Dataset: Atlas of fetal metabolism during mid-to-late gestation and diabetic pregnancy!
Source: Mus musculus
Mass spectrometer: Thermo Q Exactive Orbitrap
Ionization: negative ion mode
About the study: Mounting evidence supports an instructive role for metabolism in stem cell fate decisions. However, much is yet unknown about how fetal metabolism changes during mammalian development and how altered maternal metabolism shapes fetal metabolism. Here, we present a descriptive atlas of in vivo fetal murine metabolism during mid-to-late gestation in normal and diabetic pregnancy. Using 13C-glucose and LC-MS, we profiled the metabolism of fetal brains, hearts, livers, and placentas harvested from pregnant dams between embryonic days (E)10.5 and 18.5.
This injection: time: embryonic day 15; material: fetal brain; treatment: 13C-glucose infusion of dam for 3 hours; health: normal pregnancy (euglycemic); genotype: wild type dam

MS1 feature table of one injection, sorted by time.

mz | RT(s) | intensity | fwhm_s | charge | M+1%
778.522 | 92 | 4.7e4 | 29 | - | -
770.531 | 92 | 4.2e4 | 11 | - | -
96.285 | 92 | 4.2e4 | 17 | - | -
259.245 | 92 | 3.9e4 | 18 | - | -
248.079 | 95 | 2.2e5 | 18 | 2 | 30
239.059 | 95 | 2.2e5 | 29 | - | -
283.210 | 95 | 2.0e5 | 26 | 1 | 25
401.289 | 95 | 1.9e5 | 24 | 1 | 36
283.313 | 95 | 1.8e5 | 32 | 1 | 26
269.130 | 95 | 1.7e5 | 15 | - | -
280.312 | 95 | 1.6e5 | 21 | - | -
511.148 | 95 | 1.6e5 | 21 | - | -
225.185 | 95 | 1.5e5 | 18 | - | -
293.177 | 95 | 1.3e5 | 20 | - | -
239.201 | 95 | 1.2e5 | 21 | - | -
342.246 | 95 | 1.2e5 | 23 | - | -
277.216 | 95 | 1.1e5 | 21 | - | -
313.078 | 95 | 9.3e4 | 23 | - | -
714.505 | 95 | 9.1e4 | 30 | - | -
258.153 | 95 | 8.6e4 | 15 | - | -
255.287 | 95 | 8.2e4 | 26 | - | -
197.153 | 95 | 7.9e4 | 18 | - | -
341.269 | 95 | 6.5e4 | 21 | - | -
283.228 | 95 | 6.5e4 | 18 | - | -
257.212 | 95 | 5.9e4 | 12 | - | -
292.227 | 98 | 1.9e5 | 26 | - | -
412.188 | 98 | 1.8e5 | 21 | - | -
296.258 | 98 | 1.6e5 | 26 | - | -
226.216 | 98 | 1.5e5 | 24 | - | -
244.137 | 98 | 1.4e5 | 15 | - | -
283.392 | 98 | 1.4e5 | 29 | - | -
524.297 | 98 | 1.4e5 | 21 | - | -
182.990 | 98 | 1.1e5 | 61 | - | -
255.183 | 98 | 1.1e5 | 21 | - | -
479.159 | 98 | 1.0e5 | 23 | - | -
283.191 | 98 | 7.1e4 | 21 | - | -
99.080 | 98 | 7.0e4 | 18 | - | -
70.066 | 98 | 6.3e4 | 23 | - | -
763.558 | 98 | 6.3e4 | 30 | - | -
568.266 | 98 | 6.3e4 | 21 | - | -
372.274 | 98 | 6.1e4 | 18 | - | -
897.600 | 98 | 5.9e4 | 29 | - | -
227.247 | 98 | 5.7e4 | 18 | - | -
483.274 | 98 | 5.2e4 | 26 | - | -
341.194 | 98 | 5.1e4 | 20 | - | -
399.156 | 98 | 4.5e4 | 21 | - | -
283.328 | 98 | 4.4e4 | 29 | - | -
265.107 | 101 | 1.7e5 | 21 | - | -
385.165 | 101 | 1.5e5 | 24 | 1 | 32
599.319 | 101 | 1.2e5 | 24 | - | -
253.144 | 101 | 1.2e5 | 21 | - | -
211.133 | 101 | 1.2e5 | 18 | - | -
283.386 | 101 | 1.2e5 | 26 | - | -
280.385 | 101 | 1.2e5 | 18 | - | -
401.159 | 101 | 9.9e4 | 24 | - | -
250.075 | 101 | 9.8e4 | 15 | - | -
294.243 | 101 | 9.1e4 | 21 | - | -
619.287 | 101 | 8.9e4 | 21 | - | -
462.298 | 101 | 7.9e4 | 27 | - | -
91.287 | 101 | 7.1e4 | 35 | - | -
287.222 | 101 | 6.3e4 | 15 | - | -
169.122 | 101 | 6.2e4 | 24 | - | -
778.558 | 101 | 5.7e4 | 32 | - | -
340.248 | 101 | 5.4e4 | 18 | - | -
597.303 | 101 | 4.8e4 | 18 | - | -
223.027 | 101 | 4.6e4 | 23 | - | -
184.987 | 101 | 4.1e4 | 78 | - | -
299.148 | 101 | 4.1e4 | 21 | - | -
215.164 | 101 | 3.7e4 | 18 | - | -
761.543 | 101 | 3.5e4 | 18 | - | -
155.106 | 104 | 2.0e5 | 21 | - | -
478.292 | 104 | 2.0e5 | 24 | 1 | 26
500.276 | 104 | 1.9e5 | 21 | 1 | 39
310.238 | 104 | 1.9e5 | 24 | - | -
280.211 | 104 | 1.7e5 | 21 | - | -
436.282 | 104 | 1.7e5 | 24 | 1 | 23
308.222 | 104 | 9.6e4 | 21 | - | -
291.124 | 104 | 7.2e4 | 27 | - | -
464.313 | 104 | 7.1e4 | 24 | - | -
343.267 | 104 | 6.9e4 | 29 | - | -
255.195 | 104 | 6.2e4 | 18 | - | -
199.133 | 104 | 6.0e4 | 30 | - | -
198.185 | 104 | 5.6e4 | 15 | - | -
201.148 | 104 | 5.6e4 | 12 | - | -
182.988 | 107 | 1.2e5 | 44 | - | -
280.137 | 107 | 9.1e4 | 18 | - | -
182.955 | 107 | 8.8e4 | 92 | - | -
185.117 | 107 | 8.8e4 | 27 | - | -
141.091 | 107 | 8.5e4 | 21 | - | -
540.329 | 107 | 5.8e4 | 18 | - | -
155.070 | 107 | 4.9e4 | 24 | - | -
801.571 | 107 | 4.6e4 | 41 | - | -
227.128 | 107 | 4.5e4 | 27 | - | -
184.932 | 107 | 3.8e4 | 45 | - | -
239.128 | 107 | 3.7e4 | 30 | - | -
554.307 | 110 | 2.0e5 | 21 | 1 | 27
528.292 | 110 | 1.6e5 | 18 | - | -
242.175 | 110 | 1.6e5 | 24 | - | -
409.234 | 110 | 1.4e5 | 24 | - | -
170.117 | 110 | 1.2e5 | 30 | - | -
343.190 | 110 | 1.2e5 | 18 | - | -
246.079 | 110 | 1.1e5 | 21 | - | -
232.068 | 110 | 1.0e5 | 12 | - | -
465.143 | 110 | 9.0e4 | 15 | - | -
257.138 | 110 | 6.6e4 | 21 | - | -
580.324 | 110 | 6.3e4 | 18 | - | -
243.170 | 110 | 5.9e4 | 12 | - | -
460.326 | 110 | 5.7e4 | 21 | - | -
244.118 | 110 | 4.7e4 | 31 | - | -
435.250 | 110 | 4.5e4 | 15 | - | -
182.996 | 110 | 3.4e4 | 109 | - | -
345.206 | 113 | 7.8e4 | 15 | - | -
213.112 | 113 | 6.7e4 | 15 | - | -
341.280 | 113 | 5.7e4 | 21 | - | -
99.044 | 113 | 3.6e4 | 24 | - | -
227.176 | 116 | 2.1e5 | 15 | - | -
171.101 | 116 | 1.5e5 | 30 | - | -
173.117 | 116 | 1.5e5 | 21 | - | -
187.133 | 116 | 1.3e5 | 21 | - | -
222.043 | 116 | 1.3e5 | 12 | - | -
188.037 | 116 | 1.1e5 | 9 | - | -
201.112 | 116 | 1.0e5 | 21 | - | -
229.155 | 116 | 8.6e4 | 12 | - | -
194.987 | 116 | 8.6e4 | 12 | - | -
145.085 | 116 | 8.1e4 | 15 | - | -
185.027 | 116 | 6.6e4 | 58 | - | -
145.122 | 116 | 6.5e4 | 12 | - | -
227.091 | 116 | 5.8e4 | 18 | - | -
175.096 | 116 | 5.5e4 | 12 | - | -
197.081 | 116 | 4.5e4 | 18 | - | -
241.107 | 116 | 4.4e4 | 18 | - | -
243.123 | 116 | 4.4e4 | 18 | - | -
313.119 | 116 | 4.3e4 | 12 | - | -
239.091 | 116 | 3.3e4 | 18 | - | -
183.101 | 119 | 2.1e5 | 12 | - | -
189.112 | 119 | 2.1e5 | 12 | - | -
157.085 | 119 | 1.9e5 | 12 | - | -
185.080 | 119 | 9.3e4 | 24 | - | -
163.015 | 119 | 9.2e4 | 9 | - | -
169.086 | 119 | 8.7e4 | 18 | - | -
207.011 | 119 | 8.5e4 | 9 | - | -
187.096 | 119 | 8.3e4 | 40 | - | -
172.133 | 119 | 8.3e4 | 9 | - | -
233.102 | 119 | 7.6e4 | 21 | - | -
218.048 | 119 | 7.4e4 | 32 | - | -
127.075 | 119 | 6.6e4 | 15 | - | -
241.144 | 119 | 6.5e4 | 27 | - | -
215.091 | 119 | 6.5e4 | 38 | - | -
152.070 | 119 | 5.8e4 | 12 | - | -
216.086 | 119 | 5.3e4 | 12 | - | -
170.081 | 119 | 5.0e4 | 22 | - | -
217.107 | 119 | 3.4e4 | 64 | - | -
213.076 | 119 | 3.3e4 | 28 | - | -
199.006 | 122 | 1.9e5 | 22 | - | -
172.096 | 122 | 1.6e5 | 12 | - | -
254.697 | 122 | 1.5e5 | 10 | - | -
145.049 | 122 | 1.3e5 | 51 | - | -
165.054 | 122 | 1.1e5 | 19 | - | -
200.128 | 122 | 8.6e4 | 10 | - | -
248.095 | 122 | 8.2e4 | 13 | - | -
173.081 | 122 | 6.7e4 | 38 | - | -
226.107 | 122 | 6.4e4 | 18 | - | -
299.113 | 122 | 6.2e4 | 13 | - | -
201.075 | 122 | 4.3e4 | 66 | - | -
227.139 | 122 | 4.0e4 | 22 | - | -
215.139 | 122 | 3.5e4 | 22 | - | -
257.150 | 122 | 3.3e4 | 32 | - | -
188.091 | 125 | 2.2e5 | 29 | - | -
156.065 | 125 | 5.4e4 | 41 | - | -
310.129 | 125 | 3.6e4 | 32 | - | -
102.063 | 125 | 3.6e4 | 51 | - | -
143.914 | 128 | 4.8e4 | 19 | - | -
194.048 | 128 | 1.4e4 | 35 | - | -
115.039 | 132 | 2.2e5 | 35 | - | -
179.010 | 132 | 2.0e5 | 23 | - | -
91.021 | 132 | 1.8e5 | 26 | - | -
186.112 | 132 | 1.7e5 | 55 | - | -
182.955 | 132 | 9.3e4 | 73 | - | -
242.006 | 132 | 7.0e4 | 16 | - | -
126.000 | 132 | 5.9e4 | 29 | - | -
178.050 | 132 | 5.6e4 | 44 | - | -
118.049 | 132 | 5.4e4 | 81 | - | -
206.021 | 132 | 3.8e4 | 19 | - | -
665.299 | 132 | 3.7e4 | 13 | - | -
231.134 | 132 | 2.8e4 | 48 | - | -
103.075 | 132 | 2.7e4 | 19 | - | -
184.895 | 132 | 2.2e4 | 32 | - | -
183.029 | 135 | 1.1e5 | 93 | - | -
149.026 | 135 | 5.9e4 | 38 | - | -
139.005 | 135 | 3.8e4 | 91 | - | -
200.038 | 135 | 2.2e4 | 26 | - | -
185.044 | 135 | 2.1e4 | 71 | - | -
171.112 | 135 | 1.9e4 | 19 | - | -
344.066 | 135 | 1.9e4 | 49 | - | -
271.094 | 135 | 1.7e4 | 42 | - | -
186.076 | 135 | 1.4e4 | 94 | - | -
185.055 | 135 | 1.3e4 | 97 | - | -
189.075 | 138 | 2.6e4 | 84 | - | -
206.138 | 138 | 1.9e4 | 22 | - | -
157.060 | 138 | 1.5e4 | 100 | - | -
182.899 | 141 | 1.1e5 | 32 | - | -
296.081 | 141 | 1.0e5 | 38 | 1 | 15
116.927 | 141 | 8.6e4 | 26 | - | -
361.045 | 141 | 6.1e4 | 55 | - | -
77.038 | 141 | 4.6e4 | 32 | - | -
232.118 | 141 | 3.8e4 | 52 | - | -
184.951 | 141 | 2.9e4 | 29 | - | -
192.989 | 141 | 2.9e4 | 35 | - | -
172.060 | 141 | 2.3e4 | 81 | - | -
116.070 | 141 | 2.1e4 | 110 | - | -
182.943 | 141 | 1.6e4 | 29 | - | -
121.063 | 144 | 2.1e5 | 32 | 1 | 8
176.037 | 144 | 2.0e5 | 42 | 1 | 10
121.042 | 144 | 1.6e5 | 32 | - | -
121.023 | 144 | 1.3e5 | 32 | - | -
120.994 | 144 | 1.2e5 | 16 | - | -
121.033 | 144 | 1.1e5 | 35 | - | -
135.011 | 144 | 7.4e4 | 32 | - | -
182.934 | 144 | 6.1e4 | 16 | - | -
121.017 | 144 | 4.2e4 | 26 | - | -
174.022 | 144 | 3.8e4 | 39 | - | -
127.050 | 144 | 3.7e4 | 38 | - | -
99.007 | 144 | 3.0e4 | 61 | - | -
273.029 | 144 | 2.1e4 | 45 | - | -
182.947 | 144 | 1.7e4 | 22 | - | -
188.985 | 148 | 1.2e5 | 16 | - | -
411.187 | 148 | 4.5e4 | 32 | 1 | 28
126.055 | 148 | 2.1e4 | 88 | - | -
727.370 | 148 | 2.1e4 | 19 | - | -
479.213 | 148 | 1.8e4 | 29 | - | -
121.014 | 151 | 1.3e5 | 45 | - | -
146.027 | 151 | 1.1e5 | 42 | - | -
130.930 | 151 | 7.0e4 | 36 | - | -
121.022 | 151 | 5.0e4 | 29 | - | -
121.047 | 151 | 4.8e4 | 19 | - | -
105.934 | 151 | 4.7e4 | 42 | - | -
114.935 | 151 | 4.7e4 | 32 | - | -
277.059 | 151 | 4.7e4 | 29 | - | -
132.928 | 151 | 3.0e4 | 42 | - | -
132.866 | 151 | 2.9e4 | 35 | - | -
485.071 | 151 | 2.6e4 | 22 | - | -
116.933 | 151 | 2.5e4 | 32 | - | -
134.864 | 151 | 1.9e4 | 13 | - | -
285.072 | 151 | 1.7e4 | 29 | - | -
133.086 | 151 | 1.4e4 | 26 | - | -
128.070 | 151 | 1.2e4 | 49 | - | -
121.039 | 154 | 1.7e5 | 29 | - | -
304.078 | 154 | 1.1e5 | 32 | 1 | 17
123.901 | 154 | 5.8e4 | 35 | - | -
210.006 | 154 | 4.4e4 | 32 | - | -
257.077 | 154 | 3.4e4 | 26 | - | -
125.899 | 154 | 2.0e4 | 32 | - | -
107.933 | 154 | 1.7e4 | 36 | - | -
206.949 | 154 | 1.7e4 | 75 | - | -
125.898 | 154 | 1.5e4 | 19 | - | -
127.013 | 154 | 1.4e4 | 62 | - | -
137.985 | 154 | 1.3e4 | 65 | - | -
132.921 | 154 | 1.3e4 | 85 | - | -
121.012 | 157 | 1.2e5 | 13 | - | -
184.967 | 157 | 6.3e4 | 61 | - | -
166.076 | 157 | 2.9e4 | 48 | - | -
263.064 | 157 | 1.6e4 | 32 | - | -
98.948 | 160 | 7.9e4 | 13 | - | -
144.011 | 160 | 4.7e4 | 42 | - | -
377.141 | 160 | 3.7e4 | 142 | - | -
343.062 | 160 | 2.6e4 | 78 | - | -
197.021 | 160 | 2.4e4 | 32 | - | -
100.945 | 160 | 2.4e4 | 13 | - | -
138.940 | 160 | 2.4e4 | 122 | - | -
161.081 | 160 | 2.0e4 | 52 | - | -
166.060 | 160 | 2.0e4 | 29 | - | -
209.089 | 160 | 1.7e4 | 71 | - | -
206.045 | 164 | 1.3e5 | 120 | - | -
151.050 | 164 | 1.0e5 | 29 | - | -
182.896 | 164 | 1.0e5 | 29 | - | -
122.966 | 164 | 8.0e4 | 142 | - | -
188.938 | 164 | 4.9e4 | 81 | - | -
100.021 | 164 | 4.4e4 | 46 | - | -
290.028 | 164 | 3.7e4 | 84 | - | -
147.065 | 164 | 3.4e4 | 39 | - | -
211.036 | 164 | 3.4e4 | 42 | - | -
137.034 | 164 | 3.3e4 | 46 | - | -
272.018 | 164 | 3.1e4 | 71 | - | -
312.010 | 164 | 3.0e4 | 65 | - | -
173.956 | 164 | 2.4e4 | 78 | - | -
416.947 | 164 | 2.2e4 | 42 | - | -
191.081 | 164 | 2.1e4 | 42 | - | -
316.044 | 164 | 1.6e4 | 65 | - | -
156.942 | 164 | 1.5e4 | 68 | - | -
491.989 | 164 | 1.4e4 | 75 | - | -
253.079 | 164 | 1.3e4 | 48 | - | -
177.021 | 167 | 1.2e5 | 33 | 1 | 10
140.977 | 167 | 3.2e4 | 88 | - | -
187.107 | 167 | 3.0e4 | 81 | - | -
184.935 | 167 | 2.9e4 | 29 | - | -
199.017 | 167 | 2.6e4 | 23 | - | -
204.912 | 167 | 2.6e4 | 78 | - | -
151.006 | 167 | 2.5e4 | 46 | - | -
355.097 | 167 | 2.2e4 | 81 | - | -
188.001 | 167 | 2.1e4 | 16 | - | -
166.045 | 167 | 2.0e4 | 55 | - | -
145.024 | 167 | 1.9e4 | 36 | - | -
266.010 | 167 | 1.7e4 | 97 | - | -
392.030 | 167 | 1.4e4 | 78 | - | -
250.036 | 170 | 1.1e5 | 136 | - | -
182.955 | 170 | 9.4e4 | 149 | - | -
217.118 | 170 | 8.6e4 | 52 | - | -
113.034 | 170 | 8.4e4 | 33 | - | -
166.028 | 170 | 3.0e4 | 91 | - | -
215.046 | 170 | 2.9e4 | 152 | - | -
235.952 | 170 | 2.4e4 | 55 | - | -
228.931 | 170 | 2.1e4 | 71 | - | -
138.055 | 170 | 1.9e4 | 55 | - | -
259.050 | 170 | 1.8e4 | 49 | - | -
276.054 | 170 | 1.8e4 | 39 | - | -
421.167 | 170 | 1.7e4 | 97 | - | -
278.114 | 170 | 1.6e4 | 42 | - | -
255.047 | 170 | 1.3e4 | 23 | - | -
295.129 | 170 | 1.3e4 | 36 | - | -
182.937 | 174 | 9.1e4 | 36 | - | -
121.045 | 174 | 6.0e4 | 45 | - | -
106.942 | 174 | 5.6e4 | 145 | - | -
103.919 | 174 | 3.9e4 | 145 | - | -
166.030 | 174 | 2.6e4 | 72 | - | -
167.045 | 174 | 1.7e4 | 43 | - | -
168.998 | 174 | 1.6e4 | 30 | - | -
162.022 | 177 | 1.9e5 | 39 | 1 | 9
133.990 | 177 | 1.3e5 | 30 | - | -
182.936 | 177 | 1.1e5 | 29 | - | -
158.044 | 177 | 6.5e4 | 43 | - | -
192.032 | 177 | 5.5e4 | 46 | - | -
137.939 | 177 | 3.8e4 | 318 | - | -
119.070 | 177 | 2.6e4 | 26 | - | -
186.149 | 177 | 2.2e4 | 46 | - | -
284.088 | 177 | 2.0e4 | 36 | - | -
174.953 | 177 | 1.7e4 | 75 | - | -
164.983 | 177 | 1.6e4 | 72 | - | -
197.962 | 180 | 2.7e4 | 33 | - | -
152.045 | 180 | 2.4e4 | 39 | - | -
445.077 | 180 | 2.2e4 | 23 | - | -
263.043 | 180 | 2.0e4 | 29 | - | -
410.041 | 180 | 1.9e4 | 84 | - | -
397.171 | 180 | 1.7e4 | 26 | - | -
314.135 | 180 | 1.5e4 | 52 | - | -
88.047 | 180 | 1.5e4 | 49 | - | -
258.145 | 180 | 1.5e4 | 42 | - | -
390.968 | 180 | 1.3e4 | 39 | - | -
376.121 | 180 | 1.2e4 | 20 | - | -
204.065 | 183 | 2.0e5 | 36 | 1 | 12
227.066 | 183 | 1.5e5 | 29 | 1 | 13
182.898 | 183 | 7.3e4 | 23 | - | -
290.062 | 183 | 7.0e4 | 26 | - | -
222.076 | 183 | 3.0e4 | 43 | - | -
252.087 | 183 | 2.9e4 | 52 | - | -
138.018 | 183 | 2.5e4 | 279 | - | -
160.096 | 183 | 2.5e4 | 52 | - | -
292.139 | 183 | 2.4e4 | 52 | - | -
460.192 | 183 | 2.3e4 | 20 | - | -
320.894 | 183 | 2.3e4 | 91 | - | -
230.139 | 183 | 2.3e4 | 46 | - | -
194.939 | 183 | 1.5e4 | 62 | - | -
136.998 | 183 | 1.4e4 | 16 | - | -
203.001 | 183 | 1.3e4 | 13 | - | -
163.070 | 187 | 7.3e4 | 42 | - | -
184.967 | 187 | 5.7e4 | 107 | - | -
462.092 | 187 | 2.7e4 | 26 | - | -
111.007 | 187 | 2.7e4 | 52 | - | -
281.088 | 187 | 2.6e4 | 36 | - | -
89.050 | 187 | 1.9e4 | 49 | - | -
93.016 | 187 | 1.7e4 | 113 | - | -
259.013 | 190 | 1.1e5 | 46 | - | -
446.176 | 190 | 8.7e4 | 30 | 1 | 23
429.189 | 190 | 5.7e4 | 49 | 1 | 19
220.935 | 190 | 4.1e4 | 100 | - | -
149.045 | 190 | 4.0e4 | 36 | - | -
136.990 | 190 | 3.9e4 | 36 | - | -
215.103 | 190 | 3.2e4 | 52 | - | -
436.113 | 190 | 3.1e4 | 29 | - | -
255.088 | 190 | 3.0e4 | 49 | - | -
182.045 | 190 | 2.7e4 | 36 | - | -
310.115 | 190 | 2.5e4 | 42 | - | -
249.048 | 190 | 1.6e4 | 23 | - | -
281.098 | 193 | 1.5e5 | 36 | 1 | 11
218.137 | 193 | 5.2e4 | 39 | - | -
218.113 | 193 | 4.4e4 | 46 | - | -
182.930 | 193 | 4.1e4 | 49 | - | -
218.015 | 193 | 3.4e4 | 42 | - | -
218.111 | 193 | 3.3e4 | 46 | - | -
254.079 | 193 | 2.8e4 | 33 | - | -
138.986 | 193 | 2.2e4 | 104 | - | -
166.060 | 193 | 1.9e4 | 49 | - | -
236.004 | 193 | 1.8e4 | 72 | - | -
219.100 | 193 | 1.7e4 | 49 | - | -
459.194 | 193 | 1.7e4 | 26 | - | -
218.059 | 193 | 1.5e4 | 29 | - | -
179.034 | 193 | 1.4e4 | 26 | - | -
237.054 | 193 | 1.4e4 | 29 | - | -
225.087 | 193 | 1.4e4 | 65 | - | -
201.087 | 193 | 1.3e4 | 49 | - | -
278.040 | 193 | 1.2e4 | 23 | - | -
